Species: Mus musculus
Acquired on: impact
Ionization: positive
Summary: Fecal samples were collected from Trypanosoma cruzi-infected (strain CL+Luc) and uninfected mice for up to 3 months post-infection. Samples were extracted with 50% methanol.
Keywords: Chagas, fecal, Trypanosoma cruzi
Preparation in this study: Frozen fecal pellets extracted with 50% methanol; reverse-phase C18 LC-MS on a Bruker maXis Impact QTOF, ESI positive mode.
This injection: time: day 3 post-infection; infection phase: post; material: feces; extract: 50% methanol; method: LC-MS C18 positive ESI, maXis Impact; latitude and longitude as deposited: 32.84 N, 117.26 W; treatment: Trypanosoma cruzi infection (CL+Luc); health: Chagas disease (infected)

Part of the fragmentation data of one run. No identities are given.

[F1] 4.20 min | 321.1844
83.093/206
108.087/460
126.098/252
134.066/250
136.081/612
148.082/999
149.086/126
150.097/503
166.092/481
168.107/376
176.074/145
178.091/340
194.086/694
196.101/152

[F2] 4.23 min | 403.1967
109.106/23
133.108/16
145.107/21
157.106/16
213.167/18
273.131/19
273.170/106
331.176/999
332.179/149
333.179/32
345.190/137
346.192/28
357.162/32
403.196/826

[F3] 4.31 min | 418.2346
107.092/90
109.107/87
116.077/98
120.087/398
121.107/118
180.108/104
225.164/171
240.166/103
294.140/452
295.148/999
296.154/187
319.226/217
335.219/166
347.206/128

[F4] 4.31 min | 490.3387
85.035/136
86.104/447
116.077/109
120.086/526
185.169/370
213.165/351
233.168/182
261.162/109
279.177/126
293.216/158
345.147/135
346.152/117
367.182/135
490.340/999

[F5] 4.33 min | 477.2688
120.088/24
126.028/31
225.165/21
247.089/29
351.187/83
352.188/29
369.197/74
370.201/21
405.249/669
406.253/175
407.253/21
451.171/29
462.272/22
477.270/999

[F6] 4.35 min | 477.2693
85.036/23
229.080/18
247.091/28
271.124/18
333.179/23
337.254/20
351.188/74
352.190/25
369.198/50
405.249/780
406.253/186
407.257/26
462.267/18
477.270/999

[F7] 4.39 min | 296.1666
107.055/171
110.066/345
124.082/942
125.089/384
136.082/425
164.076/572
211.129/389
212.131/236
225.142/258
269.134/183
270.136/197
271.144/226
285.165/999
286.169/197

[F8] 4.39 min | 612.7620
337.257/138
343.169/928
344.174/305
365.150/702
366.154/189
462.270/395
467.240/115
490.233/219
536.236/999
537.239/288
538.237/120
591.320/454
592.324/172
593.332/224

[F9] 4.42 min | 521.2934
86.103/16
110.077/22
120.087/21
136.081/37
180.104/15
263.143/17
343.170/17
378.155/21
396.276/32
449.274/531
450.278/119
451.276/23
519.292/31
521.294/999

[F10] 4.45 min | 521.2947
110.077/25
120.087/46
136.081/57
148.011/24
159.123/23
301.162/20
396.274/33
449.276/531
450.278/130
451.279/24
519.218/21
519.292/69
519.329/76
521.296/999

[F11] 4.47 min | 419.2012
159.123/82
191.064/148
209.076/168
249.105/300
273.170/411
294.141/188
295.146/129
307.146/211
345.192/999
346.194/225
347.178/512
348.179/89
417.213/581
419.201/682

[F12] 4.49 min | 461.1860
137.066/191
199.150/131
228.049/116
286.187/147
304.193/324
305.195/120
364.144/172
372.151/107
373.150/121
384.156/102
393.163/128
459.243/137
459.276/168
461.185/999
